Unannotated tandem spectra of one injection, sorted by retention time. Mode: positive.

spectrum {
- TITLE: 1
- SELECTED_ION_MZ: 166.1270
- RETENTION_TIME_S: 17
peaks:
(77.0544 12)
(77.0694 7)
(91.0728 12)
(102.0694 6)
(103.0766 100)
(104.0794 13)
(107.0728 7)
(118.0922 6)
(119.1081 7)
(120.1090 48)
}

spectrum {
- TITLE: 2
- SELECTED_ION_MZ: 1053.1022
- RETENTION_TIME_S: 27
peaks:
(185.0676 8)
(192.9908 7)
(194.0306 7)
(242.0400 11)
(257.9904 7)
(702.3078 7)
(794.9926 8)
(852.9952 7)
(922.0066 100)
(923.0068 21)
}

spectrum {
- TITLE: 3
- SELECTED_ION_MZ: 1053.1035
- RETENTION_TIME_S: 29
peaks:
(132.0986 8)
(744.2949 11)
(787.0093 9)
(922.0060 100)
(922.1434 5)
(923.0121 16)
(944.0147 6)
}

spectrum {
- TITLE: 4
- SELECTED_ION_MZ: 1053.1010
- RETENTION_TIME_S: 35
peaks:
(86.0879 10)
(132.0994 14)
(138.0875 19)
(220.0454 9)
(922.0084 100)
(923.0060 21)
(924.0258 5)
}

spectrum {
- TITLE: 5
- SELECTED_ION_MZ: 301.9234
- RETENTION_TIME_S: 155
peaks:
(84.0742 28)
(96.0409 17)
(110.0659 100)
(111.0729 16)
(188.0694 18)
(197.0988 17)
(209.1290 28)
(247.8547 18)
(266.1611 22)
(282.1399 20)
}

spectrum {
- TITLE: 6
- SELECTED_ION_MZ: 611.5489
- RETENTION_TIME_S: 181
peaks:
(175.1124 19)
(187.1037 100)
(189.0865 26)
(208.0978 19)
(256.1294 21)
(339.2092 21)
(380.6673 22)
(400.1484 22)
(471.7197 23)
(498.2740 31)
}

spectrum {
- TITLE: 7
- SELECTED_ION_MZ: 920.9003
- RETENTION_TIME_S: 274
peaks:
(136.0696 61)
(140.0661 53)
(157.1368 51)
(241.0732 64)
(329.1500 100)
(440.1767 66)
(554.1020 58)
(701.1555 55)
(732.3361 57)
(841.9487 55)
}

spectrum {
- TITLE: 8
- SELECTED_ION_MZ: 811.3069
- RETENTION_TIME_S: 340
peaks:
(97.9866 6)
(425.0519 6)
(425.1363 100)
(426.1395 32)
(427.1346 23)
(428.1327 8)
(429.2650 5)
(492.9277 6)
(519.6564 7)
(643.1157 5)
}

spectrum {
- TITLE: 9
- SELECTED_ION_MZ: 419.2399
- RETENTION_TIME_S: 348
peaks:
(86.0897 12)
(184.0714 12)
(222.1442 13)
(228.9391 13)
(297.0861 14)
(311.0483 13)
(336.1624 13)
(339.2185 12)
(381.0517 12)
(419.2361 100)
}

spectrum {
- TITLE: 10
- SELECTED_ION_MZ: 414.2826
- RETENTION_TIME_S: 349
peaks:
(107.0422 12)
(119.0813 17)
(149.0576 22)
(161.0788 13)
(163.1099 30)
(219.1725 72)
(267.1184 100)
(268.1278 12)
(285.1224 14)
(323.1818 13)
}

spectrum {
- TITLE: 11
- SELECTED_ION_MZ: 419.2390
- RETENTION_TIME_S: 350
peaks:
(84.9553 17)
(100.0739 13)
(110.0686 14)
(200.0923 15)
(237.1020 14)
(265.2805 14)
(266.2398 13)
(269.1313 17)
(385.2309 13)
(419.2403 100)
}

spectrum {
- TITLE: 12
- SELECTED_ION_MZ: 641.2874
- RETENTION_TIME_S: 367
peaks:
(119.0811 26)
(233.0744 22)
(242.0746 16)
(300.1088 100)
(301.1091 22)
(367.1454 88)
(368.1471 23)
(434.1840 47)
(434.6844 24)
(435.1849 20)
}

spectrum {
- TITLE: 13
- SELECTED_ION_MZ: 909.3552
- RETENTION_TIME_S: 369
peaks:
(437.1910 100)
(438.1942 23)
(489.1343 5)
(490.1616 5)
(491.1293 12)
(493.1332 6)
(495.1494 18)
(496.2259 5)
(499.1647 13)
(509.1662 5)
}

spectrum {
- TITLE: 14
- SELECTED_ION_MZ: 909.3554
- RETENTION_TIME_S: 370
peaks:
(119.0808 6)
(437.1935 100)
(438.1962 28)
(471.1886 8)
(491.1323 7)
(492.1303 9)
(493.0602 7)
(495.1460 14)
(497.1503 9)
(499.1574 28)
}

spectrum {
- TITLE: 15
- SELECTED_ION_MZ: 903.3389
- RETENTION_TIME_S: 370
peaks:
(415.2123 18)
(437.1935 28)
(438.1985 23)
(471.1778 19)
(488.1570 14)
(489.1298 100)
(490.1331 38)
(491.1326 26)
(492.1295 13)
(509.1422 15)
}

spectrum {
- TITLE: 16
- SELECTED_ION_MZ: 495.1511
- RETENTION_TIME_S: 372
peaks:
(84.0736 19)
(98.9829 12)
(120.9625 27)
(144.9930 14)
(184.0722 55)
(253.1442 15)
(313.9472 13)
(399.8024 13)
(437.1912 100)
(438.1878 23)
}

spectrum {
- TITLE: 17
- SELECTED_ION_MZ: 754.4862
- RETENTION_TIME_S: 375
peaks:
(122.9716 17)
(125.0326 15)
(184.0686 44)
(304.7104 16)
(437.1921 100)
(438.1949 48)
(570.8915 14)
(623.1340 16)
(632.1583 14)
(707.0007 15)
}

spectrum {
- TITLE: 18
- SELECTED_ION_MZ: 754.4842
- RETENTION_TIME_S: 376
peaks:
(120.9889 18)
(129.0479 15)
(180.8892 15)
(204.0770 15)
(405.4832 14)
(437.1911 100)
(438.1927 26)
(438.2036 28)
(563.2227 14)
(691.1591 15)
}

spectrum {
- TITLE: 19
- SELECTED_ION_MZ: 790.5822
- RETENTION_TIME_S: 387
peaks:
(118.0893 15)
(175.1295 17)
(184.0710 100)
(186.0780 13)
(233.1720 19)
(270.0515 13)
(291.2080 14)
(437.1768 13)
(605.5507 28)
(788.6266 14)
}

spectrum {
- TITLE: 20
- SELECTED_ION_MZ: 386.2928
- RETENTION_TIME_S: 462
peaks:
(81.0648 25)
(105.0626 23)
(158.0876 25)
(209.1155 25)
(237.1323 22)
(270.3094 25)
(324.3232 86)
(326.3268 24)
(384.3314 35)
(386.2909 100)
}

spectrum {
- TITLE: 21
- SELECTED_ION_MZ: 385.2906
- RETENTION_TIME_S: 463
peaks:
(102.0848 10)
(122.0561 12)
(124.9924 14)
(133.0599 12)
(184.0767 10)
(213.1553 11)
(295.1803 10)
(324.3213 39)
(324.3677 10)
(385.2913 100)
}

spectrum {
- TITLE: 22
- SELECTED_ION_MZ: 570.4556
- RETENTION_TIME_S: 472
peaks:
(85.0963 17)
(89.0564 31)
(133.0818 100)
(177.1054 20)
(184.0683 15)
(197.0356 16)
(261.9843 17)
(284.1405 16)
(371.2244 60)
(372.2250 22)
}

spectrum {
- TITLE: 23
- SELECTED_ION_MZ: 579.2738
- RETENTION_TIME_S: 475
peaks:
(235.1035 9)
(302.2475 12)
(311.2616 11)
(377.2420 9)
(464.2278 9)
(490.2431 10)
(519.2927 10)
(561.2617 9)
(577.3572 13)
(579.2726 100)
}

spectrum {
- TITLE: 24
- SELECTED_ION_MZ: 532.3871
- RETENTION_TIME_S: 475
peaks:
(120.9646 20)
(152.1381 18)
(164.0058 17)
(207.0636 20)
(261.2223 18)
(290.1976 18)
(349.8647 21)
(350.0246 19)
(444.1096 18)
(532.3907 100)
}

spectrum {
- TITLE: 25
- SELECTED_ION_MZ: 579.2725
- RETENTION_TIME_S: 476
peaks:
(118.0806 10)
(119.0829 10)
(120.0873 12)
(189.0865 11)
(264.2902 13)
(437.1868 12)
(516.6244 11)
(541.0811 12)
(562.2562 11)
(579.2766 100)
}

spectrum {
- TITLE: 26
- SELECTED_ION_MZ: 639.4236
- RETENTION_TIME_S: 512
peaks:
(119.0828 15)
(218.0590 18)
(218.8053 16)
(219.1731 100)
(219.2075 20)
(220.1680 20)
(264.2637 17)
(495.3903 22)
(583.3566 20)
(639.4277 36)
}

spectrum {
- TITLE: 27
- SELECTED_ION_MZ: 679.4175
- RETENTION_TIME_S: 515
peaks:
(184.0710 6)
(264.2666 3)
(268.1269 3)
(324.1877 2)
(325.2063 2)
(379.2761 2)
(472.2433 3)
(496.2921 2)
(551.3279 3)
(679.4178 100)
}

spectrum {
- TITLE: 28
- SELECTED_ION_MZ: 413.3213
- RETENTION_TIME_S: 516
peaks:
(81.0666 8)
(102.0503 8)
(102.0684 14)
(153.0505 100)
(172.0570 11)
(179.0727 8)
(184.0703 12)
(224.2348 8)
(266.1357 9)
(413.3238 50)
}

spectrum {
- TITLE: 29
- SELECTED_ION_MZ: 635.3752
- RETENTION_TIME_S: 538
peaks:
(184.0697 33)
(403.2070 26)
(463.2308 36)
(464.2307 23)
(523.2480 27)
(575.3550 48)
(576.3639 23)
(632.4103 35)
(633.4168 41)
(635.3770 100)
}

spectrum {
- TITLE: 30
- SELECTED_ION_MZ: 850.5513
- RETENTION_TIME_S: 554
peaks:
(184.0691 100)
(186.0740 16)
(436.1773 16)
(575.4797 17)
(661.5963 30)
(670.6013 21)
(723.4990 18)
(782.5621 46)
(794.6017 26)
(850.5446 18)
}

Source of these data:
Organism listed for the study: Homo sapiens
Instrument: maXis
Preparation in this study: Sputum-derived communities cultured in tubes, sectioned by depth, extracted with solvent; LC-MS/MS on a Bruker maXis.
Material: sputum culture section
Study: 3D WinCF Tubes
Tags: cystic fibrosis
Accession: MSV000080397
